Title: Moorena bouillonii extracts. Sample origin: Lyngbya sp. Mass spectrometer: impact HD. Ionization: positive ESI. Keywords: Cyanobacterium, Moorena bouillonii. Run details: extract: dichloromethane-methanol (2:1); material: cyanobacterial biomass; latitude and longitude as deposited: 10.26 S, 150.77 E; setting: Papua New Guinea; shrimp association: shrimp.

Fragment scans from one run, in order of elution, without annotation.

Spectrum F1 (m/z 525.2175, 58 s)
- 97.0713|13
- 166.0105|14
- 184.0227|100
- 185.0266|15
- 196.1504|61
- 197.1542|11
- 201.0506|14
- 223.1631|34
- 224.1481|11
- 255.0651|42

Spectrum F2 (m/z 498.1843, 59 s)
- 100.0831|16
- 114.1003|95
- 170.0058|11
- 196.0238|74
- 214.0359|100
- 215.0389|11
- 224.0575|44
- 242.0694|24
- 458.1162|18
- 459.1178|13

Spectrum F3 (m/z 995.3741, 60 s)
- 100.0826|18
- 114.1004|100
- 115.1036|8
- 144.0786|8
- 224.0572|18
- 242.0704|11
- 959.3986|17
- 960.3985|10
- 961.3909|10
- 995.3713|36

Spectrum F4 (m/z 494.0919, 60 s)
- 100.0826|9
- 114.1007|16
- 196.0239|25
- 214.0358|28
- 224.0582|7
- 251.0435|7
- 456.1168|100
- 457.1191|20
- 458.1144|34
- 459.1151|8

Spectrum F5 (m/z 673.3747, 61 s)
- 177.0680|52
- 178.0712|8
- 207.0817|100
- 208.0830|8
- 210.1316|16
- 224.0579|8
- 224.1495|11
- 283.1391|42
- 284.1422|7
- 608.3799|10

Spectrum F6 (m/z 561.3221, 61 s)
- 197.0966|3
- 255.1427|7
- 313.1874|4
- 329.1463|9
- 387.1920|14
- 388.1967|2
- 423.1130|6
- 445.2374|3
- 469.1542|2
- 561.3233|100

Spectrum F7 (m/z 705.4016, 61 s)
- 177.0676|45
- 178.0707|3
- 207.0809|100
- 208.0827|11
- 253.1252|6
- 283.1388|64
- 284.1427|11
- 329.1848|2
- 359.1947|7
- 437.1855|2

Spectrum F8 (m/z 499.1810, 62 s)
- 100.0831|27
- 114.0997|56
- 144.0780|8
- 170.0069|14
- 196.0238|93
- 214.0362|100
- 215.0392|13
- 224.0582|39
- 242.0699|18
- 458.1149|14

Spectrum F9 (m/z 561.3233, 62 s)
- 197.0943|3
- 255.1436|10
- 313.1891|6
- 329.1472|8
- 387.1911|14
- 388.1936|3
- 401.2413|2
- 423.1087|5
- 445.2345|4
- 561.3227|100

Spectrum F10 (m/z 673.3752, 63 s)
- 177.0683|60
- 196.0240|10
- 207.0808|100
- 208.0824|11
- 210.1307|25
- 260.1140|23
- 283.1381|53
- 284.1414|12
- 608.3832|18
- 673.3673|9

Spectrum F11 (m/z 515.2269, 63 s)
- 100.0831|26
- 142.0983|17
- 214.1628|18
- 242.1603|22
- 293.0451|89
- 294.0452|13
- 357.2158|21
- 454.2882|32
- 471.2353|39
- 515.2280|100

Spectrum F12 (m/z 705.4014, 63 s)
- 177.0681|46
- 178.0707|4
- 207.0811|100
- 208.0838|11
- 253.1263|7
- 283.1388|75
- 284.1418|13
- 329.1833|3
- 359.1956|8
- 438.1075|2

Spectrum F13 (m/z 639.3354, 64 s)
- 183.0427|12
- 213.0559|13
- 395.1964|57
- 396.2011|14
- 464.2687|18
- 577.3333|100
- 578.3365|35
- 595.3464|29
- 596.3484|12
- 639.3342|29

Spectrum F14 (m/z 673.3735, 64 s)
- 177.0669|53
- 207.0819|100
- 208.0824|14
- 210.1307|15
- 260.1143|97
- 261.1167|23
- 274.1284|19
- 283.1377|57
- 499.2219|12
- 608.3864|18

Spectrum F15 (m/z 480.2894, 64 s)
- 308.1649|17
- 310.1612|16
- 321.1573|100
- 322.1610|21
- 353.1841|79
- 354.1872|16
- 448.2624|36
- 477.2675|64
- 478.2708|36
- 480.2894|43

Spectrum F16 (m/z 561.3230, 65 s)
- 197.0995|3
- 255.1421|10
- 313.1898|5
- 329.1463|8
- 387.1940|13
- 423.1112|6
- 424.1101|2
- 445.2373|4
- 559.2619|2
- 561.3217|100

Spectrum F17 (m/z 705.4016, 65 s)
- 177.0678|49
- 178.0692|4
- 207.0808|100
- 208.0857|10
- 253.1244|4
- 283.1385|68
- 284.1422|13
- 359.1937|7
- 438.1087|3
- 669.1405|3

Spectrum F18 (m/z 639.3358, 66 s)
- 183.0430|12
- 213.0556|14
- 395.1973|59
- 396.2008|13
- 413.2082|12
- 464.2697|17
- 577.3329|100
- 578.3365|32
- 595.3447|28
- 639.3355|25

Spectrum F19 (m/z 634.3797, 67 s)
- 181.1031|19
- 183.0430|13
- 207.0842|31
- 213.0564|16
- 225.0955|59
- 389.2271|16
- 395.1971|60
- 464.2695|14
- 577.3331|100
- 595.3428|26

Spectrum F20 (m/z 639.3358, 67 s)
- 183.0431|15
- 213.0562|16
- 395.1977|67
- 396.2007|14
- 413.2084|12
- 464.2689|14
- 577.3331|100
- 578.3373|31
- 595.3457|30
- 639.3353|23

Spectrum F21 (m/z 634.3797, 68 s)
- 163.0895|15
- 181.1035|25
- 207.0829|43
- 225.0954|62
- 226.0992|13
- 389.2263|14
- 395.1973|58
- 413.2090|12
- 577.3322|100
- 595.3423|29

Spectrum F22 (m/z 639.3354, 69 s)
- 183.0425|15
- 213.0557|17
- 395.1968|61
- 396.1987|14
- 413.2079|13
- 464.2704|16
- 577.3334|100
- 578.3366|33
- 595.3431|31
- 639.3347|23

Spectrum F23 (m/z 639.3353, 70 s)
- 183.0427|14
- 213.0559|18
- 395.1974|56
- 396.2008|13
- 413.2086|11
- 464.2686|15
- 577.3333|100
- 578.3375|35
- 595.3435|28
- 639.3328|25

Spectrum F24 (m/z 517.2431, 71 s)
- 100.0826|7
- 214.1623|8
- 242.1588|5
- 293.0453|26
- 415.2619|5
- 473.2509|48
- 474.2542|14
- 475.2517|4
- 515.2278|6
- 517.2421|100

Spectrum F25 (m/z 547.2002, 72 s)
- 223.0354|6
- 245.1478|5
- 319.1339|6
- 325.0182|32
- 326.0218|6
- 471.2369|10
- 485.1999|7
- 515.2264|15
- 529.1912|7
- 547.1996|100

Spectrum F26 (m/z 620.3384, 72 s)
- 331.9443|11
- 393.9637|18
- 413.9709|15
- 415.9652|14
- 455.9821|20
- 475.9894|22
- 477.9854|37
- 540.0037|100
- 541.0057|12
- 558.0152|33

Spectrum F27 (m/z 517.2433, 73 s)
- 289.1779|4
- 293.0444|36
- 294.0484|6
- 388.2458|5
- 415.2630|4
- 473.2513|50
- 474.2537|14
- 475.2559|4
- 515.2268|13
- 517.2427|100

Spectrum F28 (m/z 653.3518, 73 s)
- 189.9970|35
- 196.0236|69
- 214.0367|16
- 224.0566|100
- 242.0682|62
- 395.1982|63
- 464.2666|16
- 577.3336|84
- 578.3365|29
- 653.3533|27

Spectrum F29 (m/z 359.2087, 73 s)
- 81.0371|3
- 109.0366|5
- 109.0739|3
- 113.0304|3
- 119.0579|3
- 145.0821|2
- 165.0713|3
- 177.0667|10
- 243.0926|3
- 359.2117|100

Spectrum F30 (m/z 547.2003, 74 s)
- 223.0338|5
- 292.0602|6
- 319.1360|7
- 325.0189|30
- 326.0192|5
- 471.2375|17
- 515.2269|21
- 516.2277|6
- 529.1904|6
- 547.1990|100
